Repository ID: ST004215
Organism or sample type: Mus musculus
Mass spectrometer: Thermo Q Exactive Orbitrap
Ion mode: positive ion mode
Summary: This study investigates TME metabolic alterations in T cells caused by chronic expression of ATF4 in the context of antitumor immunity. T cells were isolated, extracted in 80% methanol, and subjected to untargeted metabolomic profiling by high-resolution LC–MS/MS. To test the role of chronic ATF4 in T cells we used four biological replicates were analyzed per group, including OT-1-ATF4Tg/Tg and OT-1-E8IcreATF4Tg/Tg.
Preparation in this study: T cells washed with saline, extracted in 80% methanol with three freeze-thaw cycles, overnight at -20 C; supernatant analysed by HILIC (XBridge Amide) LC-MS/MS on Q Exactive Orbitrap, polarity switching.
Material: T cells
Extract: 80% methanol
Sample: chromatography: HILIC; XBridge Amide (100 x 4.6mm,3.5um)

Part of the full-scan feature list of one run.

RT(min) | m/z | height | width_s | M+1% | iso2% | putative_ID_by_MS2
1.60 | 83.060 | 1.7e7 | 25 | - | - |
1.60 | 129.102 | 8.3e5 | 36 | - | - |
1.71 | 122.081 | 1.1e6 | 39 | - | - |
1.74 | 116.071 | 1.1e6 | 17 | - | - |
1.97 | 133.105 | 2.7e6 | 7 | - | - |
2.00 | 79.990 | 1.4e6 | 22 | - | - |
2.03 | 83.060 | 8.5e6 | 17 | - | - |
2.31 | 81.045 | 3.9e6 | 5 | - | - |
2.31 | 230.140 | 2.2e6 | 12 | - | - |
2.37 | 81.045 | 3.8e6 | 45 | - | - |
2.43 | 120.966 | 7.0e5 | 26 | - | - |
2.43 | 123.055 | 5.8e5 | 24 | - | - | C6H6N2O [M+H]+
2.46 | 146.165 | 2.2e6 | 16 | 8 | - | spermidine, C7H19N3 [M+H]+
2.49 | 124.087 | 2.3e6 | 68 | - | - |
2.49 | 79.990 | 1.4e6 | 14 | - | - |
2.57 | 122.081 | 8.2e5 | 19 | - | - |
2.66 | 79.990 | 1.4e6 | 10 | - | - |
2.69 | 492.323 | 1.7e7 | 8 | 31 | 5 |
2.69 | 475.296 | 1.4e6 | 8 | 29 | 5 |
2.69 | 513.253 | 1.3e6 | 8 | 29 | 7 |
2.69 | 173.128 | 6.2e5 | 10 | 8 | - |
2.91 | 654.331 | 1.0e7 | 7 | 36 | 8 |
2.91 | 675.259 | 6.4e5 | 7 | 41 | - |
2.97 | 680.478 | 1.1e6 | 13 | 46 | 12 |
2.97 | 670.326 | 8.4e5 | 7 | 28 | 9 |
3.02 | 399.250 | 6.7e6 | 7 | 20 | - |
3.02 | 133.105 | 1.9e6 | 13 | - | - |
3.02 | 409.280 | 1.3e6 | 7 | 25 | - |
3.02 | 437.206 | 6.5e5 | 7 | - | - |
3.05 | 393.265 | 1.9e6 | 10 | - | - |
3.05 | 85.391 | 8.9e5 | 7 | - | - |
3.08 | 393.286 | 3.7e8 | 8 | 24 | 3 |
3.08 | 768.536 | 4.1e7 | 7 | 49 | 12 |
3.08 | 376.258 | 3.8e7 | 8 | 22 | 2 |
3.08 | 789.465 | 3.2e6 | 10 | 49 | 15 |
3.08 | 85.392 | 1.7e6 | 5 | - | - |
3.08 | 751.508 | 1.4e6 | 7 | 50 | 8 |
3.08 | 773.491 | 1.1e6 | 10 | 50 | 13 |
3.08 | 507.354 | 9.4e5 | 8 | 36 | - |
3.08 | 98.320 | 8.5e5 | 10 | - | - |
3.08 | 85.504 | 7.2e5 | 7 | - | - |
3.11 | 414.215 | 5.6e6 | 29 | 19 | 15 |
3.11 | 538.519 | 2.2e6 | 12 | 45 | 9 |
3.11 | 766.557 | 1.3e6 | 10 | 40 | - |
3.13 | 83.060 | 7.6e6 | 24 | - | - |
3.13 | 453.167 | 3.1e6 | 5 | 23 | - |
3.13 | 372.293 | 2.7e6 | 5 | - | - |
3.13 | 434.312 | 1.7e6 | 15 | 25 | - |
3.13 | 599.390 | 1.5e6 | 7 | 36 | - |
3.13 | 398.241 | 1.2e6 | 23 | - | - |
3.13 | 473.264 | 9.5e5 | 5 | - | - |
3.16 | 432.238 | 9.2e6 | 7 | 26 | 4 |
3.16 | 166.086 | 4.7e6 | 17 | - | - | C9H11NO2 [M+H]+
3.16 | 404.217 | 1.2e6 | 10 | - | - |
3.16 | 479.359 | 8.4e5 | 8 | 27 | - |
3.19 | 404.206 | 5.8e7 | 8 | 25 | 3 |
3.19 | 387.180 | 1.1e7 | 8 | 22 | 3 |
3.19 | 425.136 | 1.0e7 | 8 | 24 | 6 |
3.19 | 790.377 | 2.1e6 | 5 | 52 | - |
3.19 | 811.307 | 2.0e6 | 5 | 47 | 20 |
3.19 | 445.233 | 1.9e6 | 10 | 23 | 6 |
3.19 | 387.193 | 1.7e6 | 7 | 18 | 22 |
3.19 | 409.162 | 1.1e6 | 8 | 16 | - |
3.19 | 405.221 | 6.2e5 | 7 | - | - |
3.19 | 116.071 | 5.9e5 | 72 | - | - | C5H10NO2+
3.22 | 309.228 | 6.0e6 | 8 | 17 | - |
3.22 | 292.202 | 3.3e6 | 8 | 18 | - |
3.22 | 350.255 | 5.9e5 | 8 | 18 | - |
3.25 | 133.105 | 1.9e6 | 27 | - | - |
3.25 | 330.157 | 1.7e6 | 8 | 18 | 5 |
3.25 | 374.243 | 9.7e5 | 7 | 24 | - |
3.27 | 391.270 | 4.0e6 | 7 | 23 | - |
3.27 | 384.772 | 7.4e5 | 8 | 44 | - |
3.33 | 83.060 | 6.9e6 | 10 | - | - |
3.33 | 420.201 | 3.2e6 | 9 | 22 | 4 |
3.33 | 403.174 | 7.1e5 | 10 | - | - |
3.36 | 90.055 | 1.0e6 | 24 | - | - |
3.36 | 207.159 | 8.6e5 | 9 | - | - |
3.42 | 316.211 | 2.4e6 | 12 | 17 | - |
3.42 | 419.170 | 1.8e6 | 16 | 25 | - |
3.47 | 466.175 | 5.4e6 | 7 | 21 | - |
3.50 | 166.086 | 4.6e6 | 20 | - | - | C9H12NO2+
3.50 | 700.570 | 2.3e6 | 9 | 43 | 12 |
3.50 | 485.358 | 2.2e6 | 12 | 27 | 5 |
3.50 | 122.081 | 8.7e5 | 42 | - | - |
3.53 | 436.196 | 2.0e6 | 14 | 23 | 3 |
3.56 | 243.183 | 6.5e5 | 10 | 25 | - |
3.56 | 521.335 | 6.0e5 | 15 | 26 | 29 |
3.59 | 81.045 | 3.0e6 | 17 | - | - |
3.65 | 83.060 | 7.0e6 | 20 | - | - |
3.65 | 808.583 | 5.4e6 | 8 | 54 | - |
3.65 | 806.568 | 3.1e6 | 8 | 54 | - |
3.65 | 834.599 | 2.4e6 | 7 | 52 | - |
3.65 | 836.613 | 2.1e6 | 8 | 53 | - |
3.65 | 794.603 | 1.8e6 | 7 | 50 | - |
3.65 | 832.584 | 1.3e6 | 7 | 57 | - |
3.65 | 370.404 | 1.1e6 | 10 | 28 | - |
3.65 | 792.588 | 7.6e5 | 7 | 37 | - |
3.67 | 782.567 | 9.1e6 | 7 | 50 | - |
3.67 | 810.599 | 6.9e6 | 7 | 46 | 27 |
